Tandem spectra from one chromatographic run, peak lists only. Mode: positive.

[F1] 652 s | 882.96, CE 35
610.8044 / 76.7
678.2894 / 8.4
700.8415 / 28.1
746.7092 / 53.0
768.7531 / 11.6
791.6699 / 10.3
814.7119 / 24.5
835.9011 / 9.6
836.8322 / 100.0
849.1282 / 14.2

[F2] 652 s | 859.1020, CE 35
611.0987 / 68.3
722.8350 / 100.0
755.9012 / 63.9
757.2233 / 87.3
790.8930 / 57.4
799.1691 / 77.8
812.3074 / 55.8
813.3547 / 99.7
825.1885 / 86.2
843.4689 / 58.7

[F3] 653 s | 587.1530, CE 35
407.0021 / 5.6
519.2589 / 100.0
541.2134 / 3.2

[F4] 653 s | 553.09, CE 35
253.1132 / 4.9
271.1704 / 47.3
373.0834 / 100.0
391.0819 / 38.1
433.1679 / 10.8
463.0961 / 3.5
475.0700 / 3.6
493.1677 / 39.3
519.3508 / 36.3
535.1335 / 51.1

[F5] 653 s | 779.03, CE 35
552.6688 / 16.2
554.2980 / 22.0
612.8752 / 24.2
658.7993 / 25.0
672.5980 / 43.1
689.1558 / 34.7
710.8329 / 100.0
728.3439 / 36.7
733.0490 / 97.3
755.2559 / 32.0

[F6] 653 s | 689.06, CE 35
463.0891 / 20.1
519.2606 / 83.0
520.3104 / 100.0
553.0640 / 17.0
628.3327 / 31.4
643.1377 / 10.8
649.2053 / 16.0
658.4799 / 56.9
659.1248 / 11.5
670.9008 / 13.8

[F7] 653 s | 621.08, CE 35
455.3116 / 9.9
507.8500 / 12.9
514.3608 / 11.7
515.0372 / 57.2
519.2108 / 35.1
537.7086 / 11.5
567.7598 / 17.5
575.0132 / 100.0
587.0666 / 65.8
597.9324 / 59.4

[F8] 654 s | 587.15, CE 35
407.0032 / 13.1
519.2327 / 100.0

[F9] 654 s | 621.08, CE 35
455.1760 / 17.8
507.9637 / 15.7
514.8780 / 100.0
519.3035 / 17.0
537.7395 / 30.2
567.6389 / 14.1
574.4116 / 7.7
575.0173 / 91.4
587.1742 / 45.4
597.8147 / 26.2

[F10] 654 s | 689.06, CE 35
519.2489 / 85.1
520.2322 / 100.0
521.1136 / 11.5
553.1768 / 19.8
619.3804 / 26.6
628.3588 / 24.8
643.1788 / 13.3
649.6611 / 24.2
658.3675 / 85.0
659.3099 / 20.8

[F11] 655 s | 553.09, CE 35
271.1094 / 45.3
373.0891 / 100.0
391.0870 / 30.8
433.0789 / 10.7
463.1790 / 7.3
493.2120 / 35.2
519.2801 / 29.9
535.1435 / 46.5

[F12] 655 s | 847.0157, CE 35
587.1900 / 31.8
618.8339 / 46.7
724.4876 / 28.7
726.1031 / 35.6
733.0938 / 19.5
742.2777 / 31.2
775.8924 / 23.9
778.5615 / 100.0
800.9107 / 83.3
830.0535 / 18.8

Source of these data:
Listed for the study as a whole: food metagenome, blank sample
Mass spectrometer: LTQ-FT (Thermo Fisher Scientific)
This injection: food: Pork hum; organism: food metagenome
Title: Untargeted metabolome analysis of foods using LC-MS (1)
